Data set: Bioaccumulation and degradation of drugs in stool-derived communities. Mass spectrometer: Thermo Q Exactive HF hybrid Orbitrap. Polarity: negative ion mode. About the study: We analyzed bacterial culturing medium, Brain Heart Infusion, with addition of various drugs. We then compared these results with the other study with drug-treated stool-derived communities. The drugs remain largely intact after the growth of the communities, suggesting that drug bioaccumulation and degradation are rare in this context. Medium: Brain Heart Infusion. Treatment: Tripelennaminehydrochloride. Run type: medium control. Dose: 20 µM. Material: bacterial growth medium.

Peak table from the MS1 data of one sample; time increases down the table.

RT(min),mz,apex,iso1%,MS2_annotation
1.59,151.006,1.8e6,4,
1.60,194.996,6.3e6,6,C5H7O6S-
1.61,326.172,4.5e6,16,C15H24N3O5-
1.61,361.162,3.4e6,16,
1.62,568.299,2.1e6,32,
1.62,134.046,9.9e7,6,
1.62,241.119,8.1e7,12,C11H17N2O4-
1.62,355.112,4.4e6,13,C13H18F3N2O6-
1.62,248.040,4.3e6,7,
1.62,375.177,2.0e6,-,
1.62,304.115,2.0e6,16,
1.62,135.043,1.7e6,6,
1.63,483.246,1.8e7,25,
1.63,216.051,2.0e6,9,C8H10NO6-
1.65,116.034,2.6e6,-,
1.65,89.023,2.4e6,-,
1.66,112.985,1.5e7,-,
1.66,363.105,4.3e6,16,
1.66,245.060,3.5e6,9,
1.66,184.072,2.0e6,8,
1.66,130.087,1.8e6,-,
1.67,485.189,1.7e7,24,
1.67,331.078,2.8e6,15,
1.67,489.130,1.7e6,22,
1.69,243.062,7.9e7,10,
1.69,289.068,5.4e7,11,
1.69,279.039,7.3e6,10,
1.69,377.120,6.5e6,16,
1.69,306.058,5.1e6,10,
1.69,111.019,2.0e6,-,
1.69,360.105,1.6e6,18,
1.70,135.030,3.5e7,6,C5H3N4O-
1.70,357.055,1.3e7,14,
1.71,457.158,7.3e6,20,
1.71,162.067,4.0e6,9,C8H8N3O-
1.71,276.099,3.3e6,15,C13H14N3O4-
1.71,300.099,3.1e6,18,
1.71,204.087,2.3e6,8,C8H14NO5-
1.72,443.142,9.2e6,19,
1.72,455.142,6.2e6,19,
